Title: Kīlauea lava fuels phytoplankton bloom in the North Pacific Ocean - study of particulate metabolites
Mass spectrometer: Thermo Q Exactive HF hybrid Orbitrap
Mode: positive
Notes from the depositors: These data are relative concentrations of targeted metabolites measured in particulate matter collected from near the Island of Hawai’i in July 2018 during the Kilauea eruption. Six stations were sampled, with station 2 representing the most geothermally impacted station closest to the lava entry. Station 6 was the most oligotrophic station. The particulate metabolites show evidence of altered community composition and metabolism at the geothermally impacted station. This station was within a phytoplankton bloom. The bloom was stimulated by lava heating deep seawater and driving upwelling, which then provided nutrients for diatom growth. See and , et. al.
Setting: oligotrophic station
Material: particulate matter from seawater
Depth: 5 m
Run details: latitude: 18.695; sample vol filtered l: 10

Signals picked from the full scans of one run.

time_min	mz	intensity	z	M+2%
10.25	119.0493	3.6e4	-	-
10.26	95.0495	1.3e5	-	-
10.26	219.6068	5.3e4	-	-
10.26	102.0422	4.9e4	-	-
10.26	111.5380	4.9e4	-	-
10.26	156.9905	1.5e5	-	-
10.26	258.2427	4.7e4	-	-
10.27	111.0205	4.3e5	-	-
10.27	188.5633	1.8e5	-	-
10.27	218.1570	3.4e4	-	-
10.28	113.5176	3.4e4	-	-
10.28	111.0204	3.8e5	-	-
10.28	183.9884	3.6e4	-	-
10.29	399.2505	8.6e4	-	-
10.29	111.5220	4.5e4	-	-
10.30	131.0350	4.3e4	-	-
10.31	156.9905	1.5e5	-	-
10.32	123.0458	3.1e5	-	-
10.32	327.2504	4.5e4	-	-
10.33	261.2424	5.1e4	-	-
10.33	322.2951	4.5e4	-	-
10.33	305.2685	4.8e4	-	-
10.35	343.1538	3.5e4	-	-
10.35	156.9906	1.3e5	-	-
10.35	163.0753	7.4e4	-	-
10.35	111.5218	4.8e4	-	-
10.35	183.9883	3.5e4	-	-
10.38	197.0198	5.0e4	-	-
10.38	111.0205	4.0e5	-	-
10.38	293.1746	1.1e5	1	-
10.38	268.8812	5.6e4	-	-
10.39	222.6386	6.0e4	-	-
10.39	111.5217	3.7e4	-	-
10.39	123.5506	1.1e5	-	-
10.39	102.0425	5.5e4	-	-
10.40	163.0012	3.9e4	-	-
10.40	271.2267	2.6e5	1	-
10.41	188.5633	1.8e5	-	-
10.43	326.8398	1.1e5	-	-
10.44	130.5333	3.5e5	-	-
